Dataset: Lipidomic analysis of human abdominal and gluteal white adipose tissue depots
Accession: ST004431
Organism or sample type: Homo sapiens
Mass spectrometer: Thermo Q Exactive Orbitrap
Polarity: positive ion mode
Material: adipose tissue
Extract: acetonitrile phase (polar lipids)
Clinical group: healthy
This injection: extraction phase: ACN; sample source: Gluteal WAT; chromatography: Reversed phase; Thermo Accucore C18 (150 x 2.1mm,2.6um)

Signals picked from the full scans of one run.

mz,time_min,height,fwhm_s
431.919,6.91,5.2e4,27
519.409,6.91,4.4e4,16
488.360,6.95,6.3e4,192
334.876,6.95,6.1e4,147
341.269,6.95,5.0e4,48
517.904,6.99,3.7e5,56
460.365,6.99,1.0e5,254
494.831,6.99,8.7e4,302
429.261,6.99,5.5e4,62
556.194,6.99,4.7e4,16
327.254,7.04,5.3e5,45
502.412,7.04,2.0e5,43
504.861,7.04,1.3e5,232
485.362,7.04,1.3e5,13
358.855,7.04,1.3e5,353
521.851,7.04,8.3e4,230
354.895,7.04,7.6e4,240
546.833,7.04,6.3e4,179
683.368,7.04,6.0e4,69
426.395,7.04,6.0e4,16
345.605,7.04,5.8e4,48
615.489,7.04,4.8e4,22
356.390,7.04,4.7e4,96
464.432,7.09,3.1e5,40
420.886,7.09,3.1e5,278
326.342,7.09,2.7e5,51
488.874,7.09,2.2e5,256
647.514,7.09,1.8e5,14
437.876,7.09,1.7e5,272
971.754,7.09,1.3e5,27
410.857,7.09,9.8e4,254
964.784,7.09,9.1e4,16
659.289,7.09,7.8e4,59
478.845,7.09,7.4e4,216
294.241,7.09,7.2e4,56
464.896,7.09,7.2e4,120
427.848,7.09,6.2e4,128
966.797,7.09,5.7e4,16
259.170,7.09,5.4e4,11
580.230,7.09,5.1e4,16
358.151,7.09,4.7e4,67
411.120,7.09,4.6e4,32
300.896,7.13,3.0e5,388
515.893,7.13,1.7e5,262
371.102,7.13,1.6e5,32
290.867,7.13,1.5e5,350
505.865,7.13,1.4e5,256
530.443,7.13,1.3e5,43
518.908,7.13,1.1e5,62
572.848,7.13,8.7e4,264
365.278,7.13,8.2e4,51
373.901,7.13,5.5e4,38
567.366,7.13,5.3e4,35
673.530,7.17,4.1e5,13
612.165,7.17,1.2e5,24
317.886,7.17,1.1e5,345
355.071,7.17,9.6e4,22
400.416,7.17,9.1e4,35
758.571,7.17,7.0e4,30
445.369,7.17,6.5e4,22
445.122,7.17,6.0e4,19
282.280,7.17,5.6e4,24
283.227,7.17,5.4e4,21
630.806,7.17,5.0e4,35
420.298,7.17,4.9e4,40
782.571,7.17,4.8e4,27
713.452,7.22,4.2e5,8
647.424,7.22,2.2e5,11
427.358,7.22,8.6e4,16
322.186,7.22,7.1e4,203
396.908,7.22,5.8e4,64
481.330,7.22,4.8e4,22
520.334,7.22,4.4e4,43
363.173,7.22,4.3e4,19
252.051,7.22,4.2e4,22
420.406,7.27,2.6e5,45
369.889,7.27,1.0e5,289
385.874,7.27,1.0e5,343
403.379,7.27,8.9e4,40
301.901,7.27,5.7e4,96
553.897,7.27,4.8e4,24
292.864,7.27,4.6e4,32
684.540,7.31,1.7e5,11
641.839,7.31,7.4e4,200
307.857,7.31,7.3e4,345
505.352,7.31,4.7e4,37
645.477,7.35,1.4e5,257
491.375,7.35,4.5e4,35
312.254,7.40,8.3e4,404
776.579,7.40,6.8e4,11
558.403,7.40,4.2e4,19
775.570,7.44,7.4e4,21
589.839,7.44,4.8e4,56
537.315,7.49,2.7e5,11
582.373,7.49,2.6e5,11
426.323,7.49,2.3e5,21
851.638,7.49,2.0e5,19
559.296,7.49,1.6e5,11
473.361,7.49,1.1e5,11
430.654,7.49,8.5e4,142
915.671,7.49,7.3e4,11
859.608,7.49,6.5e4,16
514.878,7.49,6.0e4,165
255.196,7.49,5.4e4,51
359.353,7.53,1.1e5,40
376.379,7.53,8.5e4,46
381.334,7.53,6.3e4,16
370.296,7.53,5.5e4,115
670.470,7.53,4.9e4,11
314.278,7.53,4.1e4,40
490.871,7.58,7.0e4,229
385.155,7.58,6.0e4,123
496.510,7.58,5.6e4,48
640.836,7.58,5.5e4,88
417.804,7.58,4.9e4,45
431.353,7.62,2.5e5,13
374.579,7.62,6.5e4,56
587.336,7.62,6.3e4,13
378.901,7.62,5.6e4,200
341.233,7.62,5.5e4,96
614.820,7.62,5.3e4,19
561.111,7.62,4.9e4,64
449.357,7.67,1.9e5,40
427.379,7.67,1.7e5,27
567.912,7.67,1.1e5,27
472.438,7.67,1.0e5,30
556.365,7.67,9.9e4,24
444.406,7.67,9.0e4,32
311.257,7.67,6.8e4,232
430.989,7.67,6.6e4,150
561.320,7.67,6.5e4,19
760.824,7.67,4.8e4,37
532.883,7.67,4.3e4,24
294.241,7.67,3.6e4,19
512.505,7.71,2.1e5,11
538.521,7.71,2.1e5,11
661.530,7.71,1.9e5,13
582.381,7.71,7.0e4,11
709.827,7.71,6.3e4,56
342.869,7.71,5.4e4,88
281.212,7.71,5.1e4,56
726.024,7.71,5.0e4,30
477.098,7.71,4.7e4,59
360.851,7.71,4.5e4,30
374.840,7.71,4.4e4,35
425.364,7.75,1.7e5,56
470.422,7.75,1.0e5,107
778.540,7.75,1.0e5,21
307.191,7.75,7.1e4,115
800.582,7.80,8.0e4,104
647.385,7.80,4.7e4,37
287.222,7.80,4.7e4,32
414.432,7.85,2.3e5,32
419.353,7.85,1.1e5,11
645.980,7.85,8.7e4,184
306.243,7.85,5.9e4,75
362.291,7.85,5.8e4,163
463.320,7.85,5.4e4,32
461.364,7.89,4.1e5,38
506.422,7.89,2.4e5,38
790.561,7.89,1.2e5,24
499.321,7.89,1.1e5,35
317.116,7.89,6.4e4,125
373.901,7.89,4.9e4,21
352.358,7.93,7.9e4,40
452.235,7.93,6.0e4,109
412.416,7.98,9.0e4,11
687.545,7.98,7.8e4,21
687.387,7.98,5.3e4,11
431.919,7.98,4.4e4,19
659.289,7.98,4.2e4,21
345.264,7.98,3.8e4,16
479.263,8.02,6.2e4,69
806.558,8.02,5.4e4,21
408.920,8.02,5.3e4,64
272.186,8.02,5.2e4,21
454.867,8.02,4.4e4,19
808.514,8.07,3.2e5,11
567.366,8.07,5.5e4,40
255.196,8.07,4.6e4,19
870.602,8.11,2.1e5,13
854.571,8.11,1.9e5,11
545.383,8.11,1.1e5,24
281.175,8.11,7.4e4,372
445.369,8.11,6.9e4,13
666.454,8.11,5.6e4,19
509.326,8.11,4.6e4,29
497.425,8.11,4.5e4,51
601.441,8.11,4.0e4,29
355.285,8.16,5.1e5,27
625.521,8.16,4.4e5,11
881.517,8.16,4.2e5,11
599.505,8.16,3.9e5,11
885.551,8.16,3.8e5,11
859.535,8.16,3.1e5,11
929.515,8.16,3.0e5,11
530.443,8.16,2.5e5,19
804.555,8.16,1.8e5,37
612.558,8.16,9.0e4,246
568.459,8.16,8.0e4,16
